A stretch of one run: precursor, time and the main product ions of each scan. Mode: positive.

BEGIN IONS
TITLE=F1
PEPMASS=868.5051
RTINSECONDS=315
868.505 100
END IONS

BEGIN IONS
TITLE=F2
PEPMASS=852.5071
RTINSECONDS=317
850.492 3
852.508 100
END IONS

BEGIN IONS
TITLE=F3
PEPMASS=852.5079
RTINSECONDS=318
852.508 100
END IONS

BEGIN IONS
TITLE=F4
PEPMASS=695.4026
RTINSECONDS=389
183.030 5
349.169 16
350.168 5
367.179 100
368.182 18
368.245 5
369.195 6
385.189 41
386.190 13
695.404 9
END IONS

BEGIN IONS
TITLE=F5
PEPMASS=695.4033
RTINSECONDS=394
349.168 17
350.172 3
351.213 3
367.179 100
367.244 3
368.183 20
369.181 3
385.190 19
386.191 3
695.403 8
END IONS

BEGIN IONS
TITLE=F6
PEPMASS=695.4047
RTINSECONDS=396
323.188 3
349.168 16
350.171 6
351.212 3
367.180 100
368.182 20
369.181 4
385.190 15
386.193 4
695.404 7
END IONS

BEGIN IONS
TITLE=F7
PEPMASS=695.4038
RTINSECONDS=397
323.190 4
349.169 28
350.170 5
351.214 4
367.178 100
368.181 32
369.182 6
385.189 25
386.195 7
695.405 5
END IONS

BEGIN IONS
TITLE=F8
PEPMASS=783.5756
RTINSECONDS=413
161.132 10
175.149 6
215.177 5
221.152 5
275.199 5
339.266 12
355.264 24
357.279 100
358.283 31
373.271 10
END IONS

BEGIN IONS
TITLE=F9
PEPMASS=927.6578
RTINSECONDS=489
317.178 43
335.189 100
336.191 25
337.177 26
353.200 62
354.202 14
595.404 45
596.405 20
613.414 20
631.423 23
END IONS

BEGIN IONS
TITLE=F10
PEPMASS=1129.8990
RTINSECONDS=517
149.132 3
169.122 4
195.137 4
245.225 3
249.185 4
323.273 5
341.284 16
359.295 100
360.298 24
361.298 3
END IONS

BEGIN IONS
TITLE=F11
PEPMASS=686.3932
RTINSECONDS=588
269.147 6
299.162 3
322.308 4
353.266 100
354.270 36
355.271 8
428.234 5
670.623 5
671.632 3
686.393 14
END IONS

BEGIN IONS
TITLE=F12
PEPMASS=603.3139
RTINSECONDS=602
142.939 4
325.211 21
326.214 4
337.207 4
483.364 10
484.364 6
523.359 5
603.315 100
END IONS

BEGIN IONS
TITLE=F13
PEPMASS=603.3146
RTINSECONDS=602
319.197 3
325.212 13
483.366 9
484.366 3
603.313 100
END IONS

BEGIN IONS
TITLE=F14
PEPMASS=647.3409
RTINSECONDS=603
527.392 6
645.442 5
647.340 100
END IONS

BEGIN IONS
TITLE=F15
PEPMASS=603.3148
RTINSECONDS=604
325.211 19
483.364 13
523.357 5
603.315 100
END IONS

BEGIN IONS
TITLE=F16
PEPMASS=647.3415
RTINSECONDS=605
527.389 8
647.341 100
END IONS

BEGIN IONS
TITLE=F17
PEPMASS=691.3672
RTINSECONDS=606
363.287 9
364.285 6
571.416 4
691.368 100
END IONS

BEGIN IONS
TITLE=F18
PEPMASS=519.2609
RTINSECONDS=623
137.061 5
165.091 58
166.097 10
307.108 5
519.262 100
END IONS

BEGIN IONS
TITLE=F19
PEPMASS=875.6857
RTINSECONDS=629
447.326 6
449.338 100
450.342 27
465.344 4
467.347 52
468.350 18
469.357 7
END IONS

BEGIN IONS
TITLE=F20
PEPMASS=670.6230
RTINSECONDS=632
320.294 74
321.296 16
322.301 5
327.224 3
334.309 8
335.314 3
391.365 2
408.394 3
653.603 3
670.625 100
END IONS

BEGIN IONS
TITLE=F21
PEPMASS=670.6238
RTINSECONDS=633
319.316 2
320.294 62
321.297 20
322.306 3
334.311 7
335.316 3
391.365 3
408.398 4
653.598 4
670.624 100
END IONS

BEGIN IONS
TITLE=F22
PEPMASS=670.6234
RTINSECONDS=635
320.295 83
321.297 17
322.306 4
334.310 5
391.366 5
408.394 6
652.619 3
653.599 3
654.605 3
670.624 100
END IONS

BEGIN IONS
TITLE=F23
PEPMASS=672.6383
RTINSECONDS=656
250.251 14
320.294 44
321.297 8
322.309 40
323.311 9
336.328 5
476.442 5
655.615 5
670.620 4
672.638 100
END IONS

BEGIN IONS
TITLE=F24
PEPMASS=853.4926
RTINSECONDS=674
397.184 7
507.291 7
567.311 6
595.336 5
765.435 6
853.490 100
END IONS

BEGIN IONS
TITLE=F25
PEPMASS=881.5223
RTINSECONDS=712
309.166 7
397.183 4
507.294 4
595.348 7
596.350 3
597.349 2
683.354 4
793.469 3
794.478 5
881.521 100
END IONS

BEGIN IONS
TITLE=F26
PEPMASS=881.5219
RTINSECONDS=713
309.165 6
397.179 5
507.291 3
595.344 8
596.346 5
683.362 5
793.466 9
881.523 100
END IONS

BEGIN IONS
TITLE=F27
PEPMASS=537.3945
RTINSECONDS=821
236.235 8
252.268 10
253.273 4
264.267 100
265.270 16
282.279 12
537.395 8
END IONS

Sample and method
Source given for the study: Homo sapiens
Mass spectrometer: maXis
Preparation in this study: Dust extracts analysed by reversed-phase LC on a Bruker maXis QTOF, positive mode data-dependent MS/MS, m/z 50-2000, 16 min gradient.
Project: Mattress Dust
Tags: asthma
